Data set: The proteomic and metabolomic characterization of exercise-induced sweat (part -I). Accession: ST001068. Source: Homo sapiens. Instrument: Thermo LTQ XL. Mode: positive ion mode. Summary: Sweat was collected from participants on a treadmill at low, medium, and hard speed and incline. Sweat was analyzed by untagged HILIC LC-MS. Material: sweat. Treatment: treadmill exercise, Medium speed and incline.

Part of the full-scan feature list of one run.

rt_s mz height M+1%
314 186.866 1.6e5 -
316 186.859 1.5e5 -
319 125.076 1.7e5 -
324 162.112 2.4e5 -
325 409.151 1.5e5 -
326 186.882 1.4e5 -
327 90.976 1.8e5 -
327 90.055 4.4e6 -
327 94.062 9.4e5 -
329 91.058 1.6e5 -
336 195.122 1.6e5 -
338 86.096 1.4e5 -
341 186.880 1.5e5 -
341 195.122 1.8e5 -
343 72.081 1.4e5 -
344 150.014 2.8e5 -
346 106.050 1.4e6 -
346 132.076 4.8e5 -
346 186.872 1.4e5 -
346 133.061 6.3e5 -
347 177.024 1.5e5 -
349 147.076 1.9e5 -
349 72.081 1.6e5 -
352 247.140 2.7e5 -
352 186.866 1.5e5 -
354 81.988 1.9e5 -
354 65.019 1.5e5 -
355 76.039 9.1e5 -
363 267.109 3.0e5 -
365 72.081 1.6e5 -
366 186.873 1.6e5 -
368 87.091 2.3e5 -
370 76.039 1.9e5 -
372 86.096 1.5e5 -
373 186.874 1.6e5 -
374 75.100 1.8e5 -
377 72.081 1.4e5 -
378 159.076 2.1e6 -
378 176.103 1.3e7 7
378 115.086 1.6e5 -
379 351.197 2.0e5 -
379 160.080 1.6e5 -
379 198.085 5.4e5 -
380 72.081 1.7e5 -
381 75.099 1.7e5 -
382 86.096 1.6e5 -
384 186.876 1.7e5 -
385 173.092 1.4e5 -
385 186.876 1.5e5 -
385 168.076 3.6e5 -
386 90.091 2.1e5 -
386 148.060 2.2e6 6
386 136.063 2.1e5 -
386 154.074 4.0e6 -
386 130.050 1.4e5 -
388 139.119 1.7e5 -
390 110.071 1.6e5 -
390 156.076 6.7e6 -
391 165.088 3.0e6 -
391 157.080 4.1e5 -
392 72.081 1.9e5 -
392 164.084 1.4e5 -
395 124.086 1.5e5 -
395 139.055 6.5e5 -
395 134.044 7.7e5 -
396 186.866 1.6e5 -
397 72.080 1.4e5 -
398 186.872 1.7e5 -
399 355.011 2.2e5 -
400 75.100 1.8e5 -
402 86.096 1.5e5 -
404 139.119 1.8e5 -
405 186.856 1.5e5 -
405 124.086 1.6e5 -
407 72.081 1.8e5 -
408 86.096 1.4e5 -
408 205.082 1.6e5 -
409 186.888 1.5e5 -
409 186.868 1.6e5 -
409 139.119 1.5e5 -
409 235.091 1.7e5 -
411 186.882 1.9e5 -
414 139.119 1.8e5 -
414 124.086 1.5e5 -
416 86.096 1.6e5 -
417 186.867 1.9e5 -
419 124.086 1.8e5 -
419 72.081 1.7e5 -
423 72.081 1.6e5 -
423 86.096 1.5e5 -
425 116.070 2.0e5 -
426 186.868 2.0e5 -
426 75.100 1.8e5 -
427 139.119 1.6e5 -
427 72.081 1.6e5 -
427 186.873 1.9e5 -
429 124.087 1.5e5 -
432 175.119 9.9e6 6
432 185.127 7.7e6 -
432 359.238 3.6e5 -
